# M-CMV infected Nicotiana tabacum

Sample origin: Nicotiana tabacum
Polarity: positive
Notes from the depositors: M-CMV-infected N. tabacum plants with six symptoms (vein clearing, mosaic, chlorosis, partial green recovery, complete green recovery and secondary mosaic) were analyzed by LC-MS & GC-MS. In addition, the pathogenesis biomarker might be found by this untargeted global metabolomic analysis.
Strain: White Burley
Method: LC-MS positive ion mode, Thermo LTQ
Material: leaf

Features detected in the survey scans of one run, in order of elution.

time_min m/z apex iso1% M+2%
5.41 969.9 1.3e4 - -
5.41 624.6 1.3e4 - -
5.41 632.7 1.2e4 - -
5.41 397.2 6.4e4 29 -
5.41 338.2 2.5e4 - -
5.41 320.4 2.2e4 - -
5.41 771.2 2.1e4 - -
5.41 215.2 2.0e4 - -
5.41 631.4 1.7e4 - -
5.41 877.0 1.3e4 - -
5.41 598.8 1.3e4 - -
5.42 479.7 6.2e4 - -
5.42 628.3 3.0e4 - -
5.42 601.9 2.6e4 - -
5.42 601.1 2.6e4 - -
5.42 935.7 1.9e4 - -
5.42 627.3 1.9e4 - -
5.42 481.4 1.8e4 - -
5.42 396.4 1.3e4 - -
5.42 737.6 1.3e4 - -
5.42 465.3 1.2e4 - -
5.43 286.4 2.9e4 - -
5.43 581.2 1.3e4 - -
5.44 345.5 5.0e4 - -
5.44 300.3 4.9e4 - -
5.44 105.5 3.8e4 - -
5.44 930.7 1.5e4 - -
5.44 643.6 1.5e4 - -
5.44 394.5 1.5e4 - -
5.44 576.4 1.5e4 - -
5.44 995.7 1.3e4 - -
5.44 999.7 1.3e4 - -
5.44 804.7 1.3e4 - -
5.44 532.4 5.7e4 28 -
5.44 794.6 4.3e4 - -
5.44 945.8 1.9e4 - -
5.45 591.6 1.4e4 - -
5.46 297.2 3.5e4 - -
5.46 348.2 2.3e4 - -
5.46 995.2 1.7e4 - -
5.46 298.3 1.6e4 - -
5.46 999.4 1.6e4 - -
5.46 573.3 1.5e4 - -
5.46 358.4 1.2e4 - -
5.46 347.5 1.2e4 - -
5.47 332.2 3.4e4 - -
5.47 641.7 2.2e4 - -
5.47 270.3 2.2e4 - -
5.47 958.8 1.5e4 - -
5.47 846.7 1.4e4 - -
5.47 579.6 1.2e4 - -
5.47 799.0 3.6e4 - -
5.47 338.3 2.0e4 - -
5.47 621.0 1.3e4 - -
5.48 321.4 5.5e4 - -
5.48 299.1 5.2e4 - -
5.48 315.6 3.5e4 - -
5.48 628.2 3.4e4 - -
5.48 319.3 2.6e4 - -
5.48 863.9 1.7e4 61 -
5.48 420.4 1.2e4 - -
5.49 601.4 2.3e4 - -
5.49 578.5 2.3e4 - -
5.49 233.3 2.3e4 - -
5.49 579.2 2.0e4 - -
5.49 614.7 1.6e4 - -
5.49 179.2 1.5e4 - -
5.49 406.3 1.4e4 - -
5.49 351.8 1.3e4 - -
5.49 879.7 3.9e4 - -
5.49 760.3 1.5e4 - -
5.50 932.8 3.8e4 - -
5.50 652.0 1.3e4 - -
5.50 824.8 1.2e4 - -
5.51 867.5 3.0e4 48 -
5.51 377.4 2.3e4 - -
5.51 294.7 2.3e4 - -
5.51 286.5 1.8e4 - -
5.51 615.6 1.8e4 - -
5.51 930.2 1.5e4 - -
5.51 192.7 1.5e4 - -
5.51 393.5 1.3e4 - -
5.51 826.3 1.3e4 - -
5.52 907.0 3.8e4 - -
5.52 963.9 3.7e4 69 -
5.52 815.8 1.9e4 - -
5.52 462.3 1.8e4 - -
5.52 958.3 1.7e4 - -
5.52 413.3 1.6e4 - -
5.52 928.7 1.5e4 - -
5.52 445.5 5.8e4 33 -
5.52 439.3 2.8e4 - -
5.52 928.3 2.6e4 55 -
5.52 905.8 2.4e4 - -
5.52 861.9 1.5e4 - -
5.52 653.0 1.3e4 - -
5.53 933.8 4.6e4 - -
5.53 782.8 2.4e4 - -
5.53 745.7 2.1e4 - -
5.53 328.3 2.1e4 - -
5.53 422.4 2.0e4 - -
5.53 723.8 1.7e4 - -
5.53 935.8 1.6e4 72 -
5.53 855.1 1.5e4 - -
5.53 860.7 1.4e4 - -
5.53 502.5 1.4e4 - -
5.53 551.7 1.4e4 - -
5.53 684.5 1.3e4 - -
5.54 760.8 2.2e4 - -
5.54 370.4 2.1e4 - -
5.54 122.3 2.0e4 - -
5.54 438.6 1.6e4 - -
5.54 546.6 1.5e4 - -
5.54 480.2 1.5e4 - -
5.54 744.8 1.5e4 - -
5.54 666.8 1.7e4 - -
5.54 728.7 1.6e4 68 -
5.54 847.8 1.3e4 - -
5.54 785.8 1.3e4 - -
5.54 583.4 1.3e4 - -
5.55 746.5 2.6e4 - -
5.55 904.9 1.8e4 - -
5.55 785.5 1.7e4 - -
5.55 827.6 1.6e4 - -
5.56 837.4 5.6e4 66 -
5.56 585.7 5.2e4 45 -
5.56 905.2 3.2e4 - -
5.56 664.4 2.7e4 - -
5.56 762.7 2.1e4 - -
5.56 972.9 2.1e4 - -
5.56 890.8 1.7e4 - -
5.56 625.9 1.7e4 - -
5.56 903.1 2.8e4 - -
5.56 626.5 2.7e4 - -
5.56 917.7 1.4e4 - -
5.56 856.0 1.3e4 - -
5.56 419.9 1.2e4 - -
5.56 810.6 1.2e4 - -
5.57 336.3 2.9e4 - -
5.57 836.8 2.9e4 - -
5.57 666.4 1.9e4 - -
5.57 919.8 1.7e4 - -
5.57 826.0 1.3e4 - -
5.58 321.4 1.9e4 - -
5.58 431.3 1.4e4 - -
5.58 965.8 1.4e4 - -
5.58 899.9 1.4e4 - -
5.59 760.2 5.4e4 64 27
5.59 320.4 3.7e4 - -
5.59 295.5 3.2e4 - -
5.59 906.2 2.3e4 - -
5.59 852.9 2.2e4 - -
5.59 844.5 1.6e4 - -
5.59 371.4 1.5e4 - -
5.59 846.4 1.3e4 - -
5.59 923.7 1.3e4 - -
5.59 345.2 1.3e4 - -
5.59 580.5 1.3e4 - -
5.59 759.3 6.6e4 - -
5.59 295.1 3.5e4 - -
5.59 200.4 3.3e4 - -
5.59 299.3 2.5e4 - -
5.59 849.7 2.4e4 - -
5.59 812.7 2.1e4 - -
5.59 834.7 2.0e4 56 -
5.59 924.8 1.9e4 - -
5.59 998.9 1.7e4 - -
5.59 927.8 1.6e4 - -
5.59 966.5 1.6e4 58 -
5.59 902.7 1.5e4 - -
5.59 732.7 1.5e4 - -
5.59 670.4 1.3e4 - -
5.59 476.7 1.3e4 - -
5.60 907.0 4.5e4 - -
5.60 329.4 2.9e4 - -
5.60 820.9 2.6e4 - -
5.60 782.6 2.6e4 - -
5.60 879.0 2.6e4 - -
5.60 902.1 2.4e4 - -
5.60 705.9 2.0e4 - -
5.60 568.7 1.9e4 - -
5.60 495.0 1.9e4 - -
5.60 860.8 1.7e4 - -
5.60 862.4 1.7e4 - -
5.60 930.9 1.6e4 - -
5.60 381.4 1.6e4 - -
5.60 941.0 1.4e4 74 -
5.60 277.2 1.3e4 - -
5.60 898.8 1.2e4 - -
5.61 337.4 5.2e4 35 17
5.61 881.6 3.3e4 - -
5.61 331.5 2.9e4 - -
5.61 875.8 2.5e4 - -
5.61 821.9 2.5e4 - -
5.61 878.0 2.1e4 - -
5.61 600.7 2.0e4 - -
5.61 599.4 1.9e4 - -
5.61 664.7 1.7e4 - -
5.61 863.6 1.6e4 - -
5.61 803.9 1.5e4 - -
